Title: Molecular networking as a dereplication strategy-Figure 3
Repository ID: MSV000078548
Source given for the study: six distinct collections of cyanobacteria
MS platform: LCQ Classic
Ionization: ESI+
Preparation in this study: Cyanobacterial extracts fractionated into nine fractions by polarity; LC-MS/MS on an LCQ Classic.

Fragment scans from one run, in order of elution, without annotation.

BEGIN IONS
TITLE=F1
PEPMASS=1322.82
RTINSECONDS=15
1189.86 999
1089.89 863
1077.87 775
990.17 372
1191.11 247
1075.82 215
977.83 190
877.92 187
1322.51 176
665.68 154
END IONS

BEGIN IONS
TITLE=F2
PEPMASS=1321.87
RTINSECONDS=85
1189.78 999
1089.73 455
990.17 248
877.61 242
1090.50 178
1190.78 169
1169.71 149
813.48 145
865.99 136
977.89 126
END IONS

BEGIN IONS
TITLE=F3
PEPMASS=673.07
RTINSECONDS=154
655.00 999
623.03 464
663.17 398
673.12 204
639.72 153
671.00 141
579.12 136
640.36 114
662.25 93
612.95 92
END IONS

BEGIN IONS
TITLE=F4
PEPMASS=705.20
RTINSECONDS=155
705.09 999
674.02 960
675.07 819
687.10 714
688.16 379
673.01 330
613.98 324
645.86 122
595.17 122
615.06 102
END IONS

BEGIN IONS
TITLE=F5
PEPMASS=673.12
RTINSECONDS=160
655.06 999
662.96 836
673.06 361
663.69 198
623.01 154
640.94 141
645.17 126
640.21 103
578.87 91
661.11 89
END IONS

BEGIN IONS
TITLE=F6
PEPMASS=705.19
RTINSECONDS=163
705.03 999
673.96 797
687.09 639
673.23 436
675.22 352
688.14 328
662.77 188
676.05 142
596.56 135
614.04 117
END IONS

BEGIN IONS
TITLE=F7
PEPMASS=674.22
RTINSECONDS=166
655.94 999
664.19 980
614.10 671
657.02 491
615.09 338
674.16 331
587.06 321
562.76 277
664.97 198
591.70 134
END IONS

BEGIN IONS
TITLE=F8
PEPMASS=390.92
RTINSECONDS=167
148.92 999
166.63 730
278.67 428
373.10 268
390.56 170
317.22 125
260.47 121
361.76 47
165.94 33
END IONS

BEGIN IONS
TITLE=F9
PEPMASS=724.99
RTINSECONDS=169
682.98 999
706.99 447
588.83 271
708.01 194
596.31 181
647.62 173
637.02 165
678.94 138
543.25 99
653.08 97
END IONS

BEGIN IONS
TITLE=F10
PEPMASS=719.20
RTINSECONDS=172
719.12 999
674.13 788
701.11 563
702.12 553
673.16 465
675.08 380
614.12 156
615.01 102
613.05 73
676.05 68
END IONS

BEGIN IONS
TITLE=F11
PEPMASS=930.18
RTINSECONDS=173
886.16 999
911.39 593
885.35 470
868.19 285
852.99 209
825.03 191
879.90 183
884.03 157
744.08 132
842.80 116
END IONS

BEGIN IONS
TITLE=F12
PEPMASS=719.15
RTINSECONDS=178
701.14 999
719.12 950
674.15 874
673.17 481
675.13 480
702.20 415
614.04 144
676.09 82
645.97 73
625.09 73
END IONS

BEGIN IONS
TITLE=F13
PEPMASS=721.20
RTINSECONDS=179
721.16 999
676.10 522
703.11 519
675.15 372
677.15 222
704.10 178
702.29 115
616.13 114
719.54 73
673.96 66
END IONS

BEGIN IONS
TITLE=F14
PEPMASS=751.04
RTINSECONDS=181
705.15 999
751.07 732
733.15 642
732.48 460
706.25 458
734.05 373
707.13 234
664.06 213
620.94 155
647.10 147
END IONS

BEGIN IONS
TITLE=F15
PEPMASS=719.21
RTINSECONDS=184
719.11 999
674.07 703
701.12 626
675.08 593
702.11 351
673.08 275
676.09 98
613.93 90
646.02 47
626.18 44
END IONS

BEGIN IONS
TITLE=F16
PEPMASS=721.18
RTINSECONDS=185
721.11 999
676.12 615
703.20 561
677.07 391
704.12 248
675.10 230
701.99 140
674.23 63
627.07 61
678.02 56
END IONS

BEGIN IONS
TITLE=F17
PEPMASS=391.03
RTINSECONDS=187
148.98 999
278.74 396
166.64 351
207.66 195
189.53 172
226.73 112
206.78 54
259.15 39
260.61 28
344.67 26
END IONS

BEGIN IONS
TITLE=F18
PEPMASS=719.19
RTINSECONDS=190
701.13 999
719.15 932
674.13 738
675.12 606
702.12 601
673.16 408
625.28 80
615.18 80
676.06 67
641.38 61
END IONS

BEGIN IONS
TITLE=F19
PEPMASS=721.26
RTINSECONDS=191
721.13 999
676.10 450
703.17 385
676.97 230
704.07 128
675.10 121
661.88 45
589.41 39
644.13 35
611.30 35
END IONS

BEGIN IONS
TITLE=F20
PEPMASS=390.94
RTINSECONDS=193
148.99 999
166.70 735
278.66 450
189.60 217
112.54 214
259.07 211
260.43 174
299.06 138
391.23 96
187.81 83
END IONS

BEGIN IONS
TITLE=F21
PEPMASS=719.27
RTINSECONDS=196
719.10 999
674.13 606
701.07 575
675.07 385
702.08 380
673.09 261
595.17 116
676.12 84
646.15 79
615.27 55
END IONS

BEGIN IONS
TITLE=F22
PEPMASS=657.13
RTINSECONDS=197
637.23 999
597.12 365
636.20 287
612.51 190
602.50 121
608.92 86
596.47 74
595.82 64
519.41 63
642.09 56
END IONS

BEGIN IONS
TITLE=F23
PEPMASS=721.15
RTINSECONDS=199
721.17 999
676.17 642
675.24 579
703.04 440
704.05 280
677.14 230
620.81 159
657.78 146
701.65 132
519.63 105
END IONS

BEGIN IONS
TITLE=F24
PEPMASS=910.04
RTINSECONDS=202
833.03 999
809.48 925
820.98 832
851.10 738
891.16 576
625.06 369
806.94 271
713.09 255
667.96 223
633.31 215
END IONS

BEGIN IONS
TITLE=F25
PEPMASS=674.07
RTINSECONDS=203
656.01 999
615.03 902
617.10 644
571.33 550
644.79 513
663.82 489
613.49 369
594.67 358
636.37 358
348.12 257
END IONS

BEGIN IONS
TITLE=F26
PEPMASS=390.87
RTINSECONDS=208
148.94 999
278.78 614
277.86 240
166.62 237
189.47 147
260.57 48
344.63 43
373.31 34
289.56 30
330.94 24
END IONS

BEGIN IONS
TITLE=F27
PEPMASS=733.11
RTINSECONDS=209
733.09 999
688.17 798
716.17 546
715.00 471
689.11 430
687.41 363
614.94 207
705.14 142
643.97 130
614.18 127
END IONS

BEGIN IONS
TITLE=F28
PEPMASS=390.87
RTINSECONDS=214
166.65 999
149.04 960
278.76 765
259.83 157
165.93 152
189.72 133
188.25 127
361.90 119
112.58 87
374.59 55
END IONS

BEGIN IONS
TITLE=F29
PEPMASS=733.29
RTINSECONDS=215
733.13 999
688.15 372
716.17 319
689.07 233
715.22 209
615.16 169
616.09 113
690.11 83
680.85 79
660.06 75
END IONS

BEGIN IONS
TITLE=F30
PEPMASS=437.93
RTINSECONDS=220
296.90 999
429.95 500
420.20 317
376.60 92
409.79 56
438.20 32
END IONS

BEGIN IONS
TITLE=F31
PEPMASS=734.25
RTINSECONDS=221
690.06 999
716.12 989
734.24 920
616.33 333
687.99 310
689.03 295
717.18 279
615.22 215
617.11 151
691.11 150
END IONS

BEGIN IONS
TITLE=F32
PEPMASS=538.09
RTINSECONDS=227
492.76 999
450.93 769
505.52 430
315.74 379
524.07 345
463.01 231
507.06 219
491.49 130
395.67 95
406.34 83
END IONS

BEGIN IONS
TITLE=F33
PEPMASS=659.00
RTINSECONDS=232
630.22 999
631.21 947
659.13 209
568.09 145
600.05 143
590.18 44
422.86 41
629.01 26
511.03 26
END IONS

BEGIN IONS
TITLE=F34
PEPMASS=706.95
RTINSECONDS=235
617.97 999
688.10 736
692.39 717
674.04 575
704.36 419
661.92 403
659.70 401
696.24 367
565.19 350
663.96 286
END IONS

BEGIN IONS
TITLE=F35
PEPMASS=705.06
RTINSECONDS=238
688.11 999
675.02 781
686.98 651
671.80 549
705.19 419
645.04 384
660.97 285
677.25 256
658.96 226
678.21 212
END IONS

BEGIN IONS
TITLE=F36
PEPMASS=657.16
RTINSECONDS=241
629.07 999
630.11 140
657.12 130
END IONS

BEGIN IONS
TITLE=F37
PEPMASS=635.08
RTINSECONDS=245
635.09 999
418.78 679
363.24 417
254.36 289
310.79 284
320.98 219
576.47 196
219.33 166
327.19 92
333.04 41
END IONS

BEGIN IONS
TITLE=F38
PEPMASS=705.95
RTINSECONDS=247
381.88 999
706.17 462
688.65 238
687.96 231
348.91 213
543.71 181
674.01 178
563.71 162
517.00 84
687.03 84
END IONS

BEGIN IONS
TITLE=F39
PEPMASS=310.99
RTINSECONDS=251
236.94 999
218.68 686
134.65 341
163.00 237
122.60 211
165.16 198
138.78 195
108.81 171
110.73 159
136.72 151
END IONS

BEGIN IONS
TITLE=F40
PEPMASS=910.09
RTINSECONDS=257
809.01 999
810.19 497
833.11 483
668.43 276
834.01 219
851.05 179
716.96 160
636.26 129
581.19 113
609.04 105
END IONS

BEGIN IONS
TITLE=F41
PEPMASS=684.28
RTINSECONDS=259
684.30 999
428.55 271
358.43 155
324.96 120
624.21 119
442.76 95
387.59 62
655.52 52
354.47 47
381.29 29
END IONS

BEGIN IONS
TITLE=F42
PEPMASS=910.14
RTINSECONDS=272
808.96 999
506.14 749
810.22 631
807.15 576
711.89 480
625.25 452
780.10 444
508.53 271
864.10 268
575.33 262
END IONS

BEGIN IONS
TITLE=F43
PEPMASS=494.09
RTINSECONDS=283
183.88 999
476.10 627
471.47 145
365.77 48
END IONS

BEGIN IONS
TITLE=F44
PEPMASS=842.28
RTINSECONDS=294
824.11 999
431.79 993
572.84 611
541.79 264
545.02 236
459.72 137
358.84 110
809.39 103
706.27 90
554.89 88
END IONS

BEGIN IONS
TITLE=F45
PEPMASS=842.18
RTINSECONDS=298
431.88 999
824.18 949
572.85 329
544.98 286
358.73 141
541.77 126
331.07 118
431.27 57
554.92 54
526.98 51
END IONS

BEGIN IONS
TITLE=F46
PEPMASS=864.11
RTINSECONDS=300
488.18 999
431.08 429
594.97 188
709.94 164
864.45 127
834.97 96
774.97 94
819.82 90
844.66 89
666.18 61
END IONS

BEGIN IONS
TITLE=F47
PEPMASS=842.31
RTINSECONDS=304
824.13 999
544.93 893
431.79 863
572.89 643
541.86 317
739.15 191
554.77 130
715.40 113
358.90 111
599.08 103
END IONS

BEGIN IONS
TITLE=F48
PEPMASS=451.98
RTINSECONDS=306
310.96 999
433.89 799
390.94 156
433.22 46
428.53 27
277.65 21
END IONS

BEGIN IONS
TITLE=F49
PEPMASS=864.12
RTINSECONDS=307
488.10 999
431.14 205
792.31 186
799.16 112
864.35 96
677.10 75
820.10 74
796.03 62
772.91 61
465.01 58
END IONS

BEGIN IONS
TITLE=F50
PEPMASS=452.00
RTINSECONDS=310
433.95 999
310.97 728
390.74 129
376.97 29
452.27 26
END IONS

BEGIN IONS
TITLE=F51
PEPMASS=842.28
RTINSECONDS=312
431.86 999
573.06 340
358.88 304
330.98 304
824.18 260
823.52 253
544.86 126
773.55 123
767.63 113
807.24 109
END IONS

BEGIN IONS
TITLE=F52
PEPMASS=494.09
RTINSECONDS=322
476.05 999
183.88 439
409.56 138
217.81 125
406.91 75
417.41 52
447.94 20
END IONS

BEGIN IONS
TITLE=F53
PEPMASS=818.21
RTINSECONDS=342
447.99 999
800.18 823
648.45 462
575.08 401
588.00 300
782.16 246
708.70 215
729.54 180
698.76 171
719.91 130
END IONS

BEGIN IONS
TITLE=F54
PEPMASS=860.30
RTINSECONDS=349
590.97 999
477.78 660
842.12 432
661.87 215
573.04 195
375.74 148
459.51 136
627.76 86
802.44 68
800.05 67
END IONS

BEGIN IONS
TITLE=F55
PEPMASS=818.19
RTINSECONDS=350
800.20 999
575.03 944
448.07 464
330.24 364
597.33 363
799.27 209
363.03 178
584.18 155
455.80 149
547.09 133
END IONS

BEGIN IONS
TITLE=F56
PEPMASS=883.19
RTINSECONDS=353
729.17 999
656.05 283
883.24 271
835.74 181
739.60 171
863.96 155
699.05 142
791.10 122
740.21 115
728.04 114
END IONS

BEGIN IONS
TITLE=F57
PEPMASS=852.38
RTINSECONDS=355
749.20 999
804.23 908
805.21 704
609.01 422
852.15 306
750.23 299
610.03 284
807.27 141
806.17 110
462.46 86
END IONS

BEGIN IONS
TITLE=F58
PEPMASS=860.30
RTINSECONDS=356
477.99 999
590.93 652
843.14 345
698.63 274
842.15 253
375.84 241
809.75 193
814.05 170
614.76 161
678.19 125
END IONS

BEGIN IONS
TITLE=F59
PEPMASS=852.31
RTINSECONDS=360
749.23 999
804.22 736
805.25 393
609.15 289
806.20 153
852.39 134
698.19 120
699.21 67
750.23 67
610.13 51
END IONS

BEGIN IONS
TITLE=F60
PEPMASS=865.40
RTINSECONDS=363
761.28 999
762.18 893
816.15 564
817.24 555
711.09 431
652.07 330
865.26 280
763.31 238
818.14 217
596.14 182
END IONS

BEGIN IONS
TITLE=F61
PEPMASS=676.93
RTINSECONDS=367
438.80 999
640.80 906
402.87 410
476.77 335
421.07 330
619.89 247
658.79 246
448.84 179
210.85 136
200.63 105
END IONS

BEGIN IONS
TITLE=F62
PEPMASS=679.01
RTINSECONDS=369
440.76 999
642.96 756
478.79 710
438.80 649
640.87 632
641.93 493
402.88 405
210.89 321
621.78 249
450.86 238
END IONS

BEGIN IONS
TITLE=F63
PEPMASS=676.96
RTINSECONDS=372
640.86 999
438.79 656
402.83 545
476.83 246
619.92 171
238.72 136
420.88 131
448.93 124
658.91 115
434.97 112
END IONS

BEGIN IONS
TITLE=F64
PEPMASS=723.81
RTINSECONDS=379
677.93 999
678.90 364
676.83 194
706.06 23
646.14 21
END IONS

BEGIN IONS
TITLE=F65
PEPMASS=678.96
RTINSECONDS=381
642.89 999
640.94 526
440.89 501
404.88 246
402.86 228
641.94 150
464.83 148
621.93 135
434.86 129
440.10 115
END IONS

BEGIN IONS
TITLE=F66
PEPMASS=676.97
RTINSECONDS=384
640.88 999
438.75 706
402.85 405
619.85 262
462.84 220
452.84 163
658.91 160
385.90 140
434.86 134
214.72 131
END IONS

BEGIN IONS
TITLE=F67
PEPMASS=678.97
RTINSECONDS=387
642.89 999
440.82 498
640.87 473
404.47 335
402.88 264
436.77 185
641.79 184
661.13 165
621.89 163
238.74 144
END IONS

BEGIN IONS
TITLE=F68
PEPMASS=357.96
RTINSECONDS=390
256.78 999
315.81 180
283.74 121
298.74 118
325.79 114
224.90 84
222.84 64
173.03 37
190.89 34
266.79 32
END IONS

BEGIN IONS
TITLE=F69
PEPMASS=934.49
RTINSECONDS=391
613.91 999
756.01 770
889.67 757
827.02 671
685.00 591
914.16 534
667.18 435
855.18 413
596.15 342
824.58 332
END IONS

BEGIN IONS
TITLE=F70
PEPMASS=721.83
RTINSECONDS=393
703.89 999
676.95 653
702.88 589
676.31 371
408.44 365
552.06 236
604.43 222
643.77 198
346.43 144
688.65 123
END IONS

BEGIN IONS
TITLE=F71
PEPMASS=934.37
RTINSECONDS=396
596.04 999
614.03 857
667.13 741
525.10 669
756.10 558
684.84 449
889.54 424
914.04 420
880.75 376
766.13 315
END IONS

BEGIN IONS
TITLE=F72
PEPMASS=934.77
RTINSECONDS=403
889.53 999
613.83 964
596.12 939
890.35 725
684.96 671
756.14 664
686.17 660
864.67 554
827.29 547
809.11 462
END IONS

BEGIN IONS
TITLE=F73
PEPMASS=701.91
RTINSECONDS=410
656.83 999
664.92 531
682.63 248
633.88 202
684.00 141
622.15 128
663.75 100
638.22 97
334.67 77
654.00 75
END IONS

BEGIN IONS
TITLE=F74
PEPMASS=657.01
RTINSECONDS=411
442.77 999
418.87 634
452.78 612
638.88 405
414.90 396
238.70 380
214.77 321
599.90 293
434.85 286
197.71 199
END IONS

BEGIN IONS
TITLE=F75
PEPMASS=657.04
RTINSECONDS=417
418.88 999
442.81 943
452.77 819
638.94 443
214.76 433
238.68 342
414.90 323
434.83 302
599.90 271
197.83 237
END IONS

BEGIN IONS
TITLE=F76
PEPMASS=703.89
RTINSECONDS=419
658.87 999
657.75 787
671.86 156
643.56 119
684.73 86
628.80 54
644.93 53
482.78 43
672.94 40
481.45 32
END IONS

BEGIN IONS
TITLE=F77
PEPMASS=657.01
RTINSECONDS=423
442.78 999
418.88 730
452.81 470
214.78 462
599.96 290
638.92 259
414.86 240
197.90 219
238.74 218
434.99 217
END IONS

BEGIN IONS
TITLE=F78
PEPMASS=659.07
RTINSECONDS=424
444.82 999
420.82 562
452.84 303
640.80 286
601.95 172
214.67 161
454.08 152
418.73 151
210.95 149
419.63 143
END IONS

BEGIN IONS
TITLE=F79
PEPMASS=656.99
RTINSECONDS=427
418.87 999
442.80 940
452.72 705
214.77 604
638.92 471
414.96 445
238.70 416
434.83 231
599.89 171
210.76 155
END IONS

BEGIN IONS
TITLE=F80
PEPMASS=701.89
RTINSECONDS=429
656.80 999
682.84 853
665.12 280
654.27 120
663.05 110
657.96 98
624.24 95
665.87 89
683.68 52
492.73 52
END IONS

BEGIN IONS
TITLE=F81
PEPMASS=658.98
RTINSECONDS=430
420.77 999
444.90 557
416.92 520
599.08 508
601.28 372
335.73 344
419.92 330
639.80 307
452.53 303
426.72 270
END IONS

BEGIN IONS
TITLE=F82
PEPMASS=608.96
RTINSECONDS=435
590.88 999
382.90 656
349.66 590
609.02 396
548.90 329
413.47 277
395.49 208
372.76 201
390.53 189
336.73 174
END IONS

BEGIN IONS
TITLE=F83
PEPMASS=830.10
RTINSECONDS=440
560.91 999
447.86 781
812.06 366
362.82 123
632.11 75
467.72 43
242.66 40
812.86 34
626.76 32
344.96 29
END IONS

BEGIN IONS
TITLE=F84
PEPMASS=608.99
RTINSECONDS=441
590.91 999
382.86 513
413.47 493
311.11 474
349.43 399
454.47 396
372.65 337
390.30 283
548.72 263
608.78 229
END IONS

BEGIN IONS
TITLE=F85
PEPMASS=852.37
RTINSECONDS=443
698.18 999
852.22 772
699.12 383
668.30 53
555.13 32
666.97 29
789.25 26
709.17 26
755.44 21
END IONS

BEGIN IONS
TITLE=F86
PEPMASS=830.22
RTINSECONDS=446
560.94 999
447.89 746
812.22 371
362.89 125
344.69 42
316.98 39
614.09 38
386.01 30
801.00 27
560.17 23
END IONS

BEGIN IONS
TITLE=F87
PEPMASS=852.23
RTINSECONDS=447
698.14 999
852.21 680
699.17 566
601.14 64
555.14 55
709.47 42
583.17 41
802.21 38
737.37 35
834.04 35
END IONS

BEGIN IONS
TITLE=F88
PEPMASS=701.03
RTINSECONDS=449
665.00 999
663.03 708
663.98 302
683.00 223
656.00 60
622.99 52
END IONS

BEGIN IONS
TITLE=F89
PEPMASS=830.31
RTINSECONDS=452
560.89 999
447.87 917
812.13 209
362.69 133
468.00 78
376.07 66
727.07 35
714.99 31
743.47 20
END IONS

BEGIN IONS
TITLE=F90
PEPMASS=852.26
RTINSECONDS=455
698.19 999
699.22 401
852.32 232
804.22 82
749.23 67
835.25 53
834.29 46
565.04 44
709.36 43
469.99 36
END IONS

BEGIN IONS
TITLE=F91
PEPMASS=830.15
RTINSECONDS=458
560.89 999
447.89 937
812.22 189
785.31 97
510.96 76
468.05 61
269.84 47
626.93 45
543.64 44
783.48 41
END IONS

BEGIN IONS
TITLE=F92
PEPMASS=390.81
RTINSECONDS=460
148.94 999
278.71 570
166.62 449
199.03 91
189.37 88
260.31 86
206.53 47
318.90 45
112.84 45
259.14 32
END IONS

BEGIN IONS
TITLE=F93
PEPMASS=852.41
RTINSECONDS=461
698.18 999
852.23 802
699.14 612
749.29 473
804.12 324
609.07 288
750.26 250
610.07 125
709.18 95
790.14 91
END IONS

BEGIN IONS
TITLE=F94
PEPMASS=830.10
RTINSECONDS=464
447.85 999
560.99 841
812.17 518
811.36 138
362.86 116
772.81 116
531.77 86
467.82 84
510.93 81
618.21 58
END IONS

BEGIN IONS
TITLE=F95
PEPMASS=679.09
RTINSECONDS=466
642.89 999
640.92 790
440.79 607
404.83 423
660.80 274
402.82 261
452.77 178
464.80 151
238.79 140
385.79 140
END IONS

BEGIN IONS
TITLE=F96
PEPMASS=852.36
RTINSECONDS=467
698.11 999
749.27 835
852.32 534
804.24 434
699.17 340
608.95 314
750.15 196
806.34 181
805.36 103
666.95 80
END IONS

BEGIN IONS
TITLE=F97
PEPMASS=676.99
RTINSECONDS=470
640.90 999
438.88 604
402.83 425
385.85 138
619.85 131
434.89 116
658.94 94
452.86 92
462.87 79
197.83 71
END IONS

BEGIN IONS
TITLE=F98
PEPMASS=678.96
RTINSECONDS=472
642.92 999
640.92 650
440.82 622
402.89 343
404.92 339
660.90 202
464.80 139
641.93 136
452.84 132
214.83 113
END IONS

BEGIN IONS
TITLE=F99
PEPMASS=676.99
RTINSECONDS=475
640.89 999
402.90 510
438.81 424
619.90 261
658.93 225
385.81 198
434.87 156
462.81 137
214.78 113
197.74 97
END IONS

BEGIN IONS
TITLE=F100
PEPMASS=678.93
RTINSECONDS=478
642.88 999
640.93 802
440.84 724
402.85 450
404.89 402
641.92 362
439.82 310
452.89 252
621.97 214
464.83 210
END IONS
